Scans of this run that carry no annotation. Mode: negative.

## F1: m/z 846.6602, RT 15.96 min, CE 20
309.2780 ... 48, 311.2896 ... 36, 337.3074 ... 350, 448.3111 ... 38, 466.3266 ... 30, 584.9931 ... 29, 683.1185 ... 35, 785.6207 ... 21, 786.0618 ... 26, 786.6418 ... 1000, 787.6465 ... 132, 846.6637 ... 62

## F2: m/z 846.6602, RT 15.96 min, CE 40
122.9850 ... 39, 168.0437 ... 73, 169.0492 ... 23, 227.1602 ... 29, 275.1437 ... 24, 281.0049 ... 47, 295.2657 ... 30, 309.2819 ... 95, 311.2884 ... 45, 337.2755 ... 38, 337.3113 ... 1000, 338.3144 ... 115, 357.9839 ... 25, 377.2523 ... 22, 466.3315 ... 108, 730.7552 ... 31, 746.9273 ... 23, 786.6567 ... 197

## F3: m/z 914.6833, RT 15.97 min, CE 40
168.0431 ... 132, 281.2453 ... 1000, 283.2604 ... 349, 309.2824 ... 389, 337.3061 ... 156, 363.3252 ... 800, 363.9790 ... 82, 365.3453 ... 646, 391.3482 ... 113, 500.9980 ... 136, 566.9904 ... 118, 571.0178 ... 185, 598.9924 ... 64, 670.9776 ... 88, 713.0632 ... 74, 759.7594 ... 63, 854.6524 ... 343, 855.6443 ... 144

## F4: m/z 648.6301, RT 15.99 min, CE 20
162.9804 ... 996, 185.0000 ... 773, 234.9410 ... 119, 270.8560 ... 137, 270.9972 ... 619, 285.9861 ... 1000, 338.9880 ... 630, 339.0227 ... 360, 385.0244 ... 391, 398.9781 ... 520, 400.0270 ... 487, 409.9745 ... 240, 422.0512 ... 210, 425.0223 ... 685, 460.0117 ... 980, 504.0099 ... 228, 527.7301 ... 113, 610.0097 ... 107

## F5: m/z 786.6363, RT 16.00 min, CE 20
279.2347 ... 56, 337.3089 ... 1000, 338.2010 ... 31, 338.3107 ... 202, 406.0014 ... 67, 408.9947 ... 38, 420.2841 ... 89, 448.3150 ... 68, 450.0097 ... 61, 528.9847 ... 76, 545.0259 ... 85, 583.0055 ... 75, 699.4899 ... 47, 700.5003 ... 60, 701.0191 ... 38, 703.0732 ... 109, 729.0296 ... 83, 786.6362 ... 951

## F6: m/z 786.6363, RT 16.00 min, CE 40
198.9819 ... 26, 214.9947 ... 42, 317.9839 ... 31, 337.3131 ... 1000, 338.3142 ... 77, 339.3006 ... 64, 339.3241 ... 45, 365.3413 ... 91, 425.9843 ... 39, 447.9667 ... 33, 448.2889 ... 40, 448.3177 ... 24, 466.3344 ... 70, 637.0053 ... 26

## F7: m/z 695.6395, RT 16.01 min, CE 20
239.2258 ... 58, 263.2350 ... 54, 264.2421 ... 104, 350.3550 ... 73, 352.0023 ... 22, 366.0211 ... 56, 392.3867 ... 90, 393.3894 ... 72, 409.3862 ... 74, 619.6247 ... 46, 619.7365 ... 26, 648.6204 ... 37, 649.6312 ... 1000, 650.0759 ... 32, 650.6284 ... 46

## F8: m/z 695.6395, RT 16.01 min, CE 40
237.2303 ... 102, 267.2477 ... 681, 268.2658 ... 219, 349.3530 ... 135, 350.3125 ... 383, 350.3454 ... 252, 367.3768 ... 413, 392.3904 ... 290, 392.7098 ... 59, 393.2132 ... 140, 393.2542 ... 36, 393.3925 ... 1000, 409.3850 ... 281, 416.9859 ... 53, 617.5896 ... 67, 619.6301 ... 138, 619.8699 ... 56, 649.6380 ... 468

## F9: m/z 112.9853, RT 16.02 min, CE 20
101.3657 ... 1000, 102.5349 ... 771, 109.1837 ... 400

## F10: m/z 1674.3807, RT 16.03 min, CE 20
206.5520 ... 73, 274.0989 ... 125, 282.0197 ... 59, 565.0176 ... 60, 639.0225 ... 57, 784.5781 ... 35, 799.6699 ... 291, 800.6694 ... 46, 846.6534 ... 75, 859.6908 ... 913, 860.2102 ... 26, 860.6906 ... 213, 872.6666 ... 105, 873.6719 ... 55, 1188.1183 ... 52, 1614.3450 ... 75, 1615.3535 ... 27, 1674.3822 ... 1000

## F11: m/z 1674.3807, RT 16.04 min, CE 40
785.6603 ... 21, 786.6287 ... 56, 799.6693 ... 1000, 799.8856 ... 31, 800.6100 ... 24, 800.6771 ... 52, 812.6548 ... 106, 859.6899 ... 395, 860.6843 ... 56, 1614.3644 ... 22

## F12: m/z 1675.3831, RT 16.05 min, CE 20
277.3347 ... 49, 799.6220 ... 42, 799.6718 ... 311, 800.6790 ... 105, 801.6721 ... 40, 812.6476 ... 89, 821.7208 ... 40, 846.6533 ... 43, 859.6861 ... 475, 860.2626 ... 44, 860.6937 ... 734, 862.2628 ... 43, 1260.8921 ... 41, 1445.1168 ... 32, 1576.1580 ... 47, 1615.3628 ... 101, 1616.0277 ... 47, 1675.3860 ... 1000

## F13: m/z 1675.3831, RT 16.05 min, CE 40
112.9858 ... 57, 363.3252 ... 41, 581.0002 ... 49, 786.6376 ... 61, 787.6292 ... 46, 799.6677 ... 966, 799.9114 ... 32, 800.6716 ... 1000, 801.6782 ... 40, 805.0429 ... 32, 812.6470 ... 30, 814.6594 ... 37, 859.6887 ... 549, 859.8082 ... 80, 860.6912 ... 450, 862.6960 ... 53, 872.6672 ... 37, 887.9880 ... 60

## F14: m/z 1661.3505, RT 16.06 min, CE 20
772.5829 ... 24, 786.6382 ... 113, 799.6036 ... 24, 799.6685 ... 353, 800.6703 ... 79, 819.6107 ... 22, 846.6568 ... 122, 847.0869 ... 28, 859.6102 ... 43, 859.6895 ... 1000, 860.6835 ... 142, 860.9741 ... 24, 885.6847 ... 62, 1073.8101 ... 45, 1462.1503 ... 36, 1601.2563 ... 35, 1601.3317 ... 35, 1661.3418 ... 479

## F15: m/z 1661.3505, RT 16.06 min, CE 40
122.9891 ... 67, 234.9816 ... 43, 349.0019 ... 63, 508.9947 ... 23, 617.9266 ... 26, 772.5809 ... 29, 786.6335 ... 169, 787.5767 ... 38, 787.6318 ... 38, 789.5421 ... 36, 799.6666 ... 1000, 799.8716 ... 28, 800.6704 ... 79, 845.5401 ... 28, 846.6052 ... 30, 846.6511 ... 40, 859.6907 ... 296, 860.6946 ... 117

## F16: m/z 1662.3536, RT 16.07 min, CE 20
296.2941 ... 84, 786.6315 ... 99, 799.6760 ... 153, 800.6677 ... 224, 801.6705 ... 161, 834.6522 ... 60, 846.6562 ... 157, 847.6656 ... 125, 859.6883 ... 978, 859.8973 ... 52, 860.0690 ... 49, 860.6900 ... 745, 861.6954 ... 167, 1582.1464 ... 51, 1602.0935 ... 51, 1602.3329 ... 159, 1603.3231 ... 49, 1662.3503 ... 1000

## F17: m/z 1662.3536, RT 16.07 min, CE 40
786.6395 ... 167, 787.0042 ... 66, 787.6473 ... 163, 799.6138 ... 50, 799.6704 ... 762, 800.0977 ... 75, 800.6034 ... 149, 800.6740 ... 1000, 801.6757 ... 44, 847.6666 ... 67, 859.6881 ... 525, 860.6313 ... 76, 860.6891 ... 288, 861.6905 ... 58, 1145.6194 ... 48, 1206.5885 ... 44, 1535.9261 ... 72, 1602.3331 ... 44

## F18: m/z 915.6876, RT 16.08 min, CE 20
112.9857 ... 84, 281.2407 ... 42, 282.2506 ... 123, 301.0035 ... 45, 311.0756 ... 76, 325.0024 ... 57, 365.3453 ... 73, 590.9664 ... 42, 693.4003 ... 56, 741.7187 ... 113, 752.0117 ... 42, 787.6377 ... 64, 813.0952 ... 36, 836.0379 ... 50, 854.6609 ... 75, 855.5680 ... 34, 855.6680 ... 1000, 915.6843 ... 109

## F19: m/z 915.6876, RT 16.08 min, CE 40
112.9815 ... 121, 281.2484 ... 1000, 282.2505 ... 410, 307.2631 ... 118, 310.2837 ... 77, 337.3072 ... 156, 338.3023 ... 118, 339.3202 ... 78, 363.3250 ... 528, 364.3262 ... 266, 365.3437 ... 159, 366.3423 ... 485, 488.3132 ... 97, 506.0061 ... 131, 548.0132 ... 108, 591.4153 ... 153, 855.6719 ... 86, 898.0414 ... 122

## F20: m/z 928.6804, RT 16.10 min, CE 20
112.9854 ... 1000, 113.9909 ... 148, 171.1164 ... 50, 239.0150 ... 189, 470.9846 ... 97, 654.0200 ... 135, 704.0571 ... 41, 745.0516 ... 68, 792.9832 ... 35, 800.6699 ... 147, 805.0706 ... 75, 806.0206 ... 67, 823.0250 ... 38, 849.0563 ... 120, 882.7801 ... 59, 888.0475 ... 42, 909.0577 ... 77, 928.6845 ... 81

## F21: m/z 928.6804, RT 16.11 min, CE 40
112.9840 ... 1000, 264.0223 ... 74, 282.9941 ... 184, 303.0628 ... 219, 336.0000 ... 256, 357.8116 ... 98, 427.8996 ... 56, 464.9885 ... 49, 557.0081 ... 476, 609.3411 ... 58, 621.9980 ... 198, 666.6524 ... 44, 689.0027 ... 249, 725.2662 ... 83, 778.0257 ... 223, 799.6645 ... 99, 800.6754 ... 472, 801.6720 ... 97

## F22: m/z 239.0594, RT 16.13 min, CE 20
104.0143 ... 148, 124.9630 ... 148, 134.9085 ... 93, 166.8858 ... 1000, 167.8139 ... 223, 199.8650 ... 374

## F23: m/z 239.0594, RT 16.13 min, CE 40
103.8520 ... 65, 139.9994 ... 49, 149.0088 ... 1000, 168.9718 ... 73

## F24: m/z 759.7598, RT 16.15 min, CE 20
149.8887 ... 34, 150.0090 ... 38, 281.2429 ... 50, 282.0024 ... 32, 308.0186 ... 58, 409.2316 ... 13, 416.0384 ... 69, 425.0067 ... 16, 433.0682 ... 17, 450.9953 ... 64, 466.9686 ... 19, 468.9814 ... 51, 470.9986 ... 22, 554.0547 ... 19, 577.4807 ... 28, 672.4734 ... 37, 756.5413 ... 12, 759.7589 ... 1000

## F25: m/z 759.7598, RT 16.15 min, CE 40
184.9845 ... 68, 193.2169 ... 13, 253.2112 ... 62, 255.2281 ... 12, 283.2640 ... 73, 289.0081 ... 69, 298.9634 ... 16, 337.3136 ... 30, 338.3113 ... 28, 339.3340 ... 59, 344.0240 ... 19, 384.6655 ... 6, 399.0191 ... 51, 419.2562 ... 36, 435.9891 ... 45, 448.3218 ... 35, 704.0606 ... 20, 759.7567 ... 1000

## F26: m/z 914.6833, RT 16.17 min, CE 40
112.9852 ... 464, 253.2171 ... 165, 261.0360 ... 125, 279.2279 ... 118, 281.2493 ... 1000, 282.2493 ... 99, 283.2646 ... 259, 337.3135 ... 183, 348.9833 ... 102, 363.3295 ... 351, 364.3341 ... 240, 365.3388 ... 421, 366.3432 ... 122, 391.3603 ... 163, 590.3794 ... 269, 590.4153 ... 132, 751.0140 ... 150, 854.6667 ... 154

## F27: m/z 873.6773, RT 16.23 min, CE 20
112.9846 ... 82, 246.9942 ... 204, 330.3329 ... 97, 334.2741 ... 77, 335.2990 ... 146, 336.1652 ... 60, 364.3276 ... 302, 368.3602 ... 104, 408.1584 ... 190, 428.0012 ... 186, 500.9928 ... 75, 537.0092 ... 88, 606.9992 ... 80, 608.9892 ... 92, 709.0010 ... 60, 813.6544 ... 1000, 814.6763 ... 125, 873.6661 ... 201

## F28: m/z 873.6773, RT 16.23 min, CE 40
299.0059 ... 145, 335.3050 ... 233, 336.2937 ... 179, 337.3110 ... 248, 338.3116 ... 251, 363.3242 ... 1000, 364.3318 ... 467, 383.1321 ... 133, 448.3261 ... 201, 467.3318 ... 229, 477.3526 ... 104, 494.3615 ... 142, 514.0180 ... 205, 563.0413 ... 116, 743.6772 ... 108, 757.7435 ... 99, 813.6424 ... 131, 829.8235 ... 161

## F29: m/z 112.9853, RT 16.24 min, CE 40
111.2716 ... 1000

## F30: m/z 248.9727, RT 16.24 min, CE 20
154.9938 ... 279, 155.0335 ... 7, 161.0147 ... 216, 161.0628 ... 15, 195.9425 ... 8, 206.7704 ... 23, 210.0419 ... 14, 212.0378 ... 7, 215.9927 ... 15, 242.1361 ... 8, 248.9714 ... 1000

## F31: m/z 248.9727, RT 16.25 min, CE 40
140.9915 ... 1000, 144.1307 ... 53, 148.9325 ... 35, 152.9497 ... 60, 236.8152 ... 48, 240.8610 ... 29

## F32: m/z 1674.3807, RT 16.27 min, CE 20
397.7720 ... 274, 728.4438 ... 86, 799.6714 ... 623, 800.6583 ... 57, 844.6099 ... 132, 848.1596 ... 78, 855.2729 ... 88, 859.6921 ... 818, 859.9918 ... 85, 860.6939 ... 58, 861.2079 ... 135, 1013.1594 ... 108, 1283.0782 ... 83, 1565.7897 ... 92, 1614.2963 ... 80, 1614.3690 ... 124, 1657.0526 ... 152, 1674.3832 ... 1000

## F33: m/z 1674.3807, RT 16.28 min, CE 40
232.0730 ... 55, 356.9776 ... 35, 752.2297 ... 78, 784.5964 ... 27, 786.6267 ... 29, 799.6719 ... 1000, 799.8719 ... 24, 800.6732 ... 70, 813.6508 ... 33, 847.6231 ... 24, 859.6865 ... 603, 859.7618 ... 58, 860.6900 ... 38, 887.1287 ... 36, 1018.8652 ... 26, 1303.0035 ... 31, 1389.5625 ... 43, 1390.3884 ... 33

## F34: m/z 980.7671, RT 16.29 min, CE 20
187.0620 ... 60, 201.0024 ... 54, 279.2321 ... 101, 281.2485 ... 119, 283.2639 ... 51, 298.9854 ... 46, 342.8082 ... 90, 377.0049 ... 49, 438.2646 ... 56, 553.0094 ... 40, 572.9871 ... 46, 577.0437 ... 37, 780.9937 ... 50, 800.0074 ... 40, 877.0593 ... 103, 920.0529 ... 53, 961.1068 ... 78, 980.7686 ... 1000

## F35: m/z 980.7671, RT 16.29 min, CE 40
112.9839 ... 44, 115.0725 ... 46, 152.9991 ... 51, 255.0722 ... 64, 279.2331 ... 247, 281.2464 ... 1000, 282.2479 ... 49, 283.2621 ... 131, 300.9924 ... 54, 385.0118 ... 46, 430.1385 ... 45, 450.0299 ... 47, 451.2682 ... 61, 459.9737 ... 55, 639.9685 ... 59, 648.0601 ... 62, 900.0225 ... 50, 980.7759 ... 144

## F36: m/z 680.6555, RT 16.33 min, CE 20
182.0146 ... 352, 224.9965 ... 601, 253.0112 ... 881, 253.0997 ... 863, 275.1173 ... 546, 326.0057 ... 617, 332.0014 ... 300, 414.9769 ... 519, 473.0498 ... 1000, 488.9810 ... 401, 496.9742 ... 546, 533.0171 ... 651, 533.3762 ... 536, 541.0330 ... 534, 545.0543 ... 635, 556.9827 ... 389, 576.0089 ... 779, 620.9905 ... 565

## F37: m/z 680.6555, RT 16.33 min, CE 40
112.9843 ... 734, 119.0874 ... 725, 141.0539 ... 991, 170.9845 ... 644, 194.9880 ... 774, 200.0033 ... 892, 262.9898 ... 785, 369.3019 ... 511, 385.0249 ... 790, 389.0035 ... 612, 398.9917 ... 444, 410.9929 ... 297, 413.0067 ... 415, 427.9902 ... 431, 445.0092 ... 375, 470.9670 ... 499, 508.9744 ... 1000, 662.6469 ... 304

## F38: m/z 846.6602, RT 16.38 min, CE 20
309.2797 ... 107, 337.3091 ... 361, 338.3118 ... 45, 448.3170 ... 53, 492.0214 ... 65, 646.9733 ... 38, 683.0901 ... 55, 715.5668 ... 73, 732.6259 ... 39, 747.0430 ... 64, 760.7545 ... 35, 786.6417 ... 1000, 787.3989 ... 24, 787.5898 ... 32, 787.6376 ... 222, 846.6559 ... 109

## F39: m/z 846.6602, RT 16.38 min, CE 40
281.2473 ... 22, 309.2800 ... 105, 311.2982 ... 153, 320.9774 ... 21, 331.9775 ... 75, 337.3127 ... 1000, 338.3117 ... 90, 441.0248 ... 86, 466.3379 ... 25, 511.0196 ... 40, 539.2023 ... 39, 784.7899 ... 57, 786.6398 ... 61

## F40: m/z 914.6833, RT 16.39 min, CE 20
112.9862 ... 163, 253.2133 ... 82, 273.0200 ... 80, 279.0381 ... 89, 279.2288 ... 148, 281.2523 ... 93, 305.9907 ... 67, 363.0266 ... 60, 363.3328 ... 49, 365.3444 ... 98, 368.9926 ... 75, 581.0231 ... 81, 790.9942 ... 54, 809.0400 ... 98, 843.1093 ... 66, 854.6645 ... 1000, 855.6630 ... 161, 914.6794 ... 183

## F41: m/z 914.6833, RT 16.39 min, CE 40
168.0421 ... 163, 217.1060 ... 133, 242.9879 ... 236, 253.2155 ... 109, 279.2329 ... 287, 280.2366 ... 126, 281.2491 ... 1000, 309.2796 ... 135, 340.9809 ... 142, 341.0199 ... 159, 363.3223 ... 293, 365.3437 ... 382, 366.3467 ... 147, 383.0423 ... 223, 485.9658 ... 149, 522.9841 ... 116, 703.9939 ... 116, 749.0829 ... 126

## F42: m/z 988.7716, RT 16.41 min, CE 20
201.1117 ... 44, 334.9870 ... 36, 522.9999 ... 40, 674.9732 ... 49, 703.5422 ... 39, 727.0285 ... 45, 732.7346 ... 34, 775.5110 ... 44, 780.9473 ... 49, 781.0455 ... 36, 802.7982 ... 50, 827.0031 ... 61, 837.1495 ... 56, 839.9925 ... 46, 883.0720 ... 40, 969.1974 ... 33, 970.9304 ... 38, 988.7724 ... 1000

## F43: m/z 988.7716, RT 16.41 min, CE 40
113.0585 ... 151, 121.0675 ... 129, 303.2329 ... 1000, 304.2405 ... 160, 319.0011 ... 82, 348.9836 ... 119, 375.2256 ... 98, 386.9865 ... 118, 412.9970 ... 92, 455.9932 ... 119, 466.9782 ... 156, 485.2535 ... 113, 664.0613 ... 99, 684.5439 ... 82, 722.9933 ... 108, 830.7849 ... 92, 962.6883 ... 86, 988.7750 ... 448

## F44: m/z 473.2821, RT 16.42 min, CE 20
137.0437 ... 54, 137.0701 ... 107, 181.9902 ... 107, 185.0787 ... 78, 189.1265 ... 38, 250.9942 ... 43, 253.0159 ... 86, 265.0063 ... 57, 277.0145 ... 86, 288.9871 ... 62, 301.1789 ... 53, 304.9810 ... 86, 352.9822 ... 85, 372.9720 ... 81, 393.9785 ... 57, 413.0650 ... 100, 432.9849 ... 121, 473.2794 ... 1000

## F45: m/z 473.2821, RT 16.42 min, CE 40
125.0025 ... 100, 139.0719 ... 131, 170.9865 ... 225, 183.0055 ... 183, 192.9899 ... 89, 205.1592 ... 809, 220.9836 ... 132, 236.9982 ... 120, 252.9879 ... 118, 262.9853 ... 58, 278.9849 ... 115, 302.0030 ... 126, 302.7696 ... 215, 309.0990 ... 31, 392.9707 ... 156, 401.1955 ... 112, 457.2539 ... 239, 473.2794 ... 1000

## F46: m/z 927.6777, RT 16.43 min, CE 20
112.9846 ... 1000, 113.0611 ... 94, 335.9797 ... 65, 347.0412 ... 83, 394.0076 ... 139, 485.7168 ... 68, 499.4697 ... 62, 529.0807 ... 77, 639.0178 ... 97, 763.0579 ... 51, 787.7866 ... 51, 795.7460 ... 52, 799.6750 ... 148, 828.0471 ... 62, 862.9855 ... 58, 868.0438 ... 54, 895.8588 ... 52, 927.6834 ... 53

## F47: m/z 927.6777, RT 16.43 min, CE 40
112.9860 ... 1000, 146.9837 ... 136, 168.0435 ... 102, 182.9865 ... 159, 226.9970 ... 171, 255.2287 ... 161, 264.9823 ... 224, 306.9938 ... 103, 430.0234 ... 83, 443.0126 ... 219, 502.9772 ... 206, 534.0073 ... 127, 553.7105 ... 128, 693.0134 ... 86, 703.0247 ... 122, 720.9890 ... 151, 769.9690 ... 95, 799.6651 ... 286

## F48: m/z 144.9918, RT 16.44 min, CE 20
123.8540 ... 728, 130.8966 ... 566, 133.8244 ... 566, 133.8727 ... 485, 134.9933 ... 1000, 140.1187 ... 812

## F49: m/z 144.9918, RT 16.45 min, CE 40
104.0895 ... 1000, 106.0066 ... 571, 107.8689 ... 428, 107.9231 ... 714, 108.8818 ... 360, 110.1412 ... 643, 114.9468 ... 643, 115.9223 ... 762, 120.9423 ... 432, 122.1497 ... 788, 129.0219 ... 500, 132.8849 ... 1000, 132.9410 ... 592, 142.8466 ... 357

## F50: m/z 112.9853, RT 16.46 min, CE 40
103.4591 ... 1000, 108.7530 ... 752

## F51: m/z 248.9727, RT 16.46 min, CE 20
104.9611 ... 35, 105.0958 ... 15, 139.1163 ... 11, 140.9972 ... 172, 153.8518 ... 22, 158.9873 ... 320, 159.0091 ... 34, 173.9552 ... 20, 222.2787 ... 13, 248.9735 ... 1000

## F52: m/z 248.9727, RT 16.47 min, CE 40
100.5239 ... 460, 109.4156 ... 463, 126.8746 ... 537, 132.2565 ... 460, 137.2038 ... 460, 152.3762 ... 613, 183.1904 ... 1000, 187.4660 ... 690, 192.4736 ... 845, 204.7755 ... 460

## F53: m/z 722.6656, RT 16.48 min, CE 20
111.0787 ... 323, 127.0292 ... 604, 253.1786 ... 311, 268.9829 ... 300, 294.9922 ... 557, 363.9953 ... 569, 482.9957 ... 366, 497.1193 ... 319, 498.9815 ... 569, 531.0101 ... 342, 539.0369 ... 384, 576.0685 ... 275, 599.0092 ... 531, 638.0173 ... 342, 642.9803 ... 269, 663.0362 ... 348, 676.6601 ... 1000, 703.0235 ... 332

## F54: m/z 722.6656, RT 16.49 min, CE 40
121.0277 ... 648, 173.0055 ... 776, 196.0005 ... 421, 201.0048 ... 498, 237.2267 ... 1000, 260.9865 ... 643, 297.0012 ... 681, 303.0113 ... 705, 342.9659 ... 553, 348.9044 ... 462, 349.3520 ... 512, 369.9994 ... 473, 385.0008 ... 755, 431.0086 ... 449, 436.9842 ... 495, 459.0292 ... 415, 494.9723 ... 562, 495.0117 ... 646

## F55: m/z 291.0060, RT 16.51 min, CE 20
102.9787 ... 34, 105.8742 ... 28, 111.0297 ... 35, 123.9352 ... 27, 128.8640 ... 34, 132.0047 ... 51, 156.9071 ... 31, 184.1156 ... 66, 190.9945 ... 465, 194.8636 ... 34, 198.9999 ... 723, 202.9893 ... 1000, 222.9944 ... 630, 223.2803 ... 27, 227.0626 ... 37, 276.3078 ... 48, 281.3065 ... 64, 287.8750 ... 34

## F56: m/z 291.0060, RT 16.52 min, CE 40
116.9970 ... 1000, 129.0930 ... 36, 136.8375 ... 52, 154.1193 ... 29, 156.0163 ... 770, 156.0417 ... 72, 166.9897 ... 366, 174.9509 ... 32, 183.0886 ... 29, 192.8448 ... 112, 225.7443 ... 29, 227.2250 ... 49, 234.0803 ... 38, 235.7889 ... 30, 239.2397 ... 45, 247.0788 ... 32, 250.7373 ... 33, 271.8185 ... 105

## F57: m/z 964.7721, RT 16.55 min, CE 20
127.0776 ... 54, 254.9798 ... 43, 267.1447 ... 66, 281.2470 ... 92, 335.8663 ... 80, 448.9989 ... 45, 517.0262 ... 40, 533.0087 ... 44, 561.0671 ... 42, 618.9732 ... 39, 700.9815 ... 39, 715.9904 ... 59, 752.0386 ... 53, 778.9846 ... 48, 833.1198 ... 68, 918.8945 ... 39, 947.0459 ... 42, 964.7750 ... 1000

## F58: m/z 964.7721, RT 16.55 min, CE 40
128.9928 ... 80, 152.9961 ... 90, 230.9827 ... 66, 253.2142 ... 68, 270.9823 ... 110, 281.2482 ... 1000, 308.2694 ... 77, 316.9792 ... 97, 361.0552 ... 96, 361.1747 ... 75, 365.0039 ... 74, 446.9952 ... 72, 510.0009 ... 64, 600.5680 ... 123, 615.0268 ... 76, 710.5583 ... 68, 859.9881 ... 105, 964.7685 ... 284

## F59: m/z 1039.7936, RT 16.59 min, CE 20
174.9979 ... 41, 281.2452 ... 82, 282.2509 ... 50, 283.2574 ... 67, 426.9737 ... 49, 655.0136 ... 55, 675.9991 ... 51, 723.2816 ... 39, 768.0203 ... 53, 774.9689 ... 51, 815.9703 ... 37, 840.3216 ... 74, 847.2402 ... 42, 899.0444 ... 47, 924.0638 ... 41, 954.0577 ... 46, 1020.0463 ... 49, 1039.7938 ... 1000

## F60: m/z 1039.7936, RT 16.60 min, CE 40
120.9881 ... 67, 224.9990 ... 46, 226.9912 ... 60, 235.0176 ... 95, 254.2147 ... 47, 255.2321 ... 85, 279.2097 ... 54, 281.2486 ... 1000, 283.2346 ... 80, 283.2654 ... 257, 305.2487 ... 56, 384.9882 ... 48, 390.0085 ... 47, 542.0345 ... 57, 715.1442 ... 51, 729.0173 ... 50, 775.5497 ... 52, 1039.7991 ... 203

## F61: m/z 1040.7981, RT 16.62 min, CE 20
155.0062 ... 55, 179.1046 ... 96, 215.0263 ... 84, 281.2475 ... 77, 282.2517 ... 80, 284.2686 ... 72, 448.0482 ... 80, 576.1388 ... 71, 594.0049 ... 50, 655.0602 ... 50, 777.0579 ... 51, 820.0394 ... 66, 858.5415 ... 63, 917.0288 ... 51, 956.9324 ... 57, 995.0598 ... 63, 1023.0502 ... 85, 1040.7987 ... 1000

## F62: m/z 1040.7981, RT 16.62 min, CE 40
206.9890 ... 234, 215.0349 ... 106, 240.9865 ... 128, 255.2328 ... 225, 281.2496 ... 1000, 282.2508 ... 576, 283.2647 ... 469, 284.2635 ... 231, 307.2652 ... 112, 380.9729 ... 125, 530.9781 ... 122, 591.0827 ... 142, 622.9742 ... 123, 757.5359 ... 109, 807.0170 ... 110, 815.0351 ... 121, 917.0951 ... 221, 1040.8020 ... 386

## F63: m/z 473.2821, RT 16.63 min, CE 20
123.0855 ... 129, 152.0461 ... 205, 162.9968 ... 321, 193.0430 ... 28, 205.1591 ... 131, 283.0003 ... 221, 289.0086 ... 205, 308.9797 ... 118, 328.9595 ... 66, 344.9868 ... 139, 384.9902 ... 76, 396.1760 ... 18, 413.0000 ... 203, 413.0439 ... 19, 433.0024 ... 31, 467.3535 ... 29, 471.2954 ... 262, 473.2827 ... 1000

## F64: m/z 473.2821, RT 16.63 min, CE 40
152.1789 ... 139, 190.9927 ... 86, 205.1560 ... 459, 223.0004 ... 117, 232.9892 ... 247, 236.9921 ... 57, 247.9924 ... 69, 268.9832 ... 276, 272.9961 ... 252, 287.0147 ... 226, 296.9933 ... 214, 304.9741 ... 281, 306.0270 ... 298, 312.9741 ... 69, 372.9889 ... 113, 388.9639 ... 81, 457.2545 ... 77, 473.2824 ... 1000

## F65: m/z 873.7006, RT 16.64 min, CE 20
122.9858 ... 86, 231.0067 ... 72, 283.1586 ... 48, 299.0303 ... 75, 364.3269 ... 87, 437.0020 ... 48, 520.0078 ... 51, 525.9499 ... 74, 540.0048 ... 72, 681.9816 ... 63, 719.7062 ... 47, 728.0331 ... 50, 745.0153 ... 60, 787.0328 ... 49, 812.6549 ... 82, 813.6821 ... 1000, 814.6842 ... 106, 873.7079 ... 140

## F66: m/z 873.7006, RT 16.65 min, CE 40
168.0432 ... 488, 283.2573 ... 95, 313.9829 ... 132, 335.2918 ... 139, 337.3134 ... 136, 338.3209 ... 103, 363.3299 ... 472, 364.3356 ... 349, 496.9868 ... 175, 525.0117 ... 128, 552.0533 ... 174, 555.0554 ... 140, 761.7752 ... 140, 780.3478 ... 108, 813.6833 ... 1000, 814.6913 ... 161, 815.8105 ... 116, 837.5499 ... 92

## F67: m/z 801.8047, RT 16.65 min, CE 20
145.0482 ... 80, 302.0009 ... 53, 315.0091 ... 52, 325.2335 ... 51, 328.6983 ... 67, 367.0132 ... 74, 427.0172 ... 139, 445.0189 ... 58, 453.9845 ... 72, 531.9816 ... 118, 584.9925 ... 66, 630.9885 ... 50, 637.9691 ... 48, 654.1626 ... 48, 741.5901 ... 50, 742.5410 ... 123, 762.1011 ... 58, 801.8043 ... 1000

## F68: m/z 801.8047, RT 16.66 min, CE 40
134.9817 ... 42, 206.9859 ... 81, 267.0516 ... 42, 273.0125 ... 72, 279.2317 ... 33, 281.2501 ... 29, 283.2624 ... 67, 311.1718 ... 49, 388.0113 ... 36, 414.9925 ... 27, 438.9764 ... 40, 487.9911 ... 50, 515.0131 ... 39, 593.0427 ... 52, 656.0308 ... 30, 662.0159 ... 68, 675.6964 ... 60, 801.8065 ... 1000

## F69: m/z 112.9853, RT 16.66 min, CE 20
105.3633 ... 1000, 111.1115 ... 272

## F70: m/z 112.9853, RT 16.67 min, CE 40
101.2187 ... 1000

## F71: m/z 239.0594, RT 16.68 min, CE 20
111.0442 ... 1000, 112.0357 ... 33, 127.0196 ... 51, 142.9478 ... 54, 149.0099 ... 452, 162.8725 ... 78, 164.0549 ... 45, 169.0848 ... 21, 169.1616 ... 33, 171.1298 ... 25, 175.8971 ... 41, 190.9859 ... 189, 204.8999 ... 29, 223.0264 ... 636, 223.2699 ... 37, 234.8824 ... 37, 236.9436 ... 46

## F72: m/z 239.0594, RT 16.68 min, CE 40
105.1243 ... 105, 106.0567 ... 167, 116.0878 ... 105, 123.1392 ... 209, 126.0575 ... 210, 129.8802 ... 272, 136.9840 ... 210, 149.9015 ... 104, 163.8189 ... 104, 168.8587 ... 1000, 176.9224 ... 188, 179.9315 ... 104, 214.9588 ... 126, 216.7772 ... 104, 226.9815 ... 135, 229.9689 ... 125, 230.0027 ... 167

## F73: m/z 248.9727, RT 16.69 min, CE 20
107.0472 ... 124, 124.1095 ... 12, 178.9937 ... 158, 226.9316 ... 8, 229.0076 ... 257, 248.9711 ... 1000

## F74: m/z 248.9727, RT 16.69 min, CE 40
113.6534 ... 309, 122.3174 ... 125, 131.4540 ... 199, 137.7637 ... 984, 142.1696 ... 150, 152.0288 ... 1000, 153.2401 ... 125, 179.2700 ... 299, 242.5150 ... 199

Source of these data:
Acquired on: Agilent 6560 Ion Mobility
Preparation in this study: Cell lysis, methanol protein precipitation, MTBE liquid-liquid extraction with SPLASH LIPIDOMIX; hydrophobic phase analysed by reversed-phase LC-MS (Hypersil GOLD aQ) on Agilent 6560 ion mobility, negative mode.
This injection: method: negative mode, DDA, reversed phase lipidomics; run type: pooled QC; chromatography: Reversed phase; Thermo Hypersil GOLD aQ (100 x 2.1mm,1.9um); material: Kidney
Project: Hypertonic stress promotes intracellular lipid accumulation via glutamine anaplerosis
